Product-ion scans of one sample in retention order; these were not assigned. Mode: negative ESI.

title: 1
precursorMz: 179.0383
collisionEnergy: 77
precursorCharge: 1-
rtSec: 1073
ms2:
  42.0071: 994
  45.4322: 871
  46.5468: 870
  55.8086: 880
  59.5154: 827
  74.5165: 1000
  104.0856: 903
  109.3827: 866

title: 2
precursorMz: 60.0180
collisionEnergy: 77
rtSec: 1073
ms2:
  59.0139: 5
  60.0173: 1000

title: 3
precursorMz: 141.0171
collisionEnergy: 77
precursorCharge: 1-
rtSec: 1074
ms2:
  59.0139: 1000
  93.0550: 11
  141.0187: 11

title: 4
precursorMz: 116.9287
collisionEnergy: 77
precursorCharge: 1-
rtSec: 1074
ms2:
  73.0296: 35
  99.9260: 327
  100.1392: 16
  116.9287: 1000

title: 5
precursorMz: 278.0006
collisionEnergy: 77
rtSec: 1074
ms2:
  55.1339: 850
  67.5284: 795
  78.6162: 1000
  105.2266: 892
  106.4875: 925
  140.2073: 807

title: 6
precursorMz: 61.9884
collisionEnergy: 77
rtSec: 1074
ms2:
  45.9935: 74
  61.9885: 1000

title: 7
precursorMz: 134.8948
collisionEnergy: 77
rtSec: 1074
ms2:
  56.3098: 55
  84.4935: 49
  99.9260: 129
  106.7774: 52
  134.8948: 1000

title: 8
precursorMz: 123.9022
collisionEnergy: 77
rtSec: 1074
ms2:
  41.0145: 80
  94.0300: 104
  96.0888: 84
  123.9025: 1000

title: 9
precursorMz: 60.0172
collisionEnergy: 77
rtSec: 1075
ms2:
  59.0140: 6
  60.0173: 1000

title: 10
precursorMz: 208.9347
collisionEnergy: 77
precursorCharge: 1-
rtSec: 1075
ms2:
  51.5785: 915
  56.1969: 905
  77.1786: 836
  110.1498: 1000

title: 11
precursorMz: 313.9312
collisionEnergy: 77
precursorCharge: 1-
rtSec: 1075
ms2:
  54.9649: 55
  56.9786: 63
  61.9884: 1000
  69.0377: 63
  73.9576: 58
  96.9340: 56
  98.9208: 58
  105.1305: 58
  112.1042: 74
  119.0827: 58
  122.9291: 63
  150.1067: 56
  168.8616: 65
  180.9530: 58
  186.2256: 63
  225.2090: 69
  247.1446: 68
  282.0331: 65
  286.7154: 59
  286.9383: 58
  297.3407: 60
  304.2937: 57

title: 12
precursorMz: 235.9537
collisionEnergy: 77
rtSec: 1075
ms2:
  57.3833: 762
  59.0138: 1000
  61.9885: 845
  86.6155: 896
  89.4836: 803
  104.0112: 955
  145.4242: 917

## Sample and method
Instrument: Thermo Orbitrap Exploris 240
Run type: blank
Sample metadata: material: Bacterial cells
Dataset: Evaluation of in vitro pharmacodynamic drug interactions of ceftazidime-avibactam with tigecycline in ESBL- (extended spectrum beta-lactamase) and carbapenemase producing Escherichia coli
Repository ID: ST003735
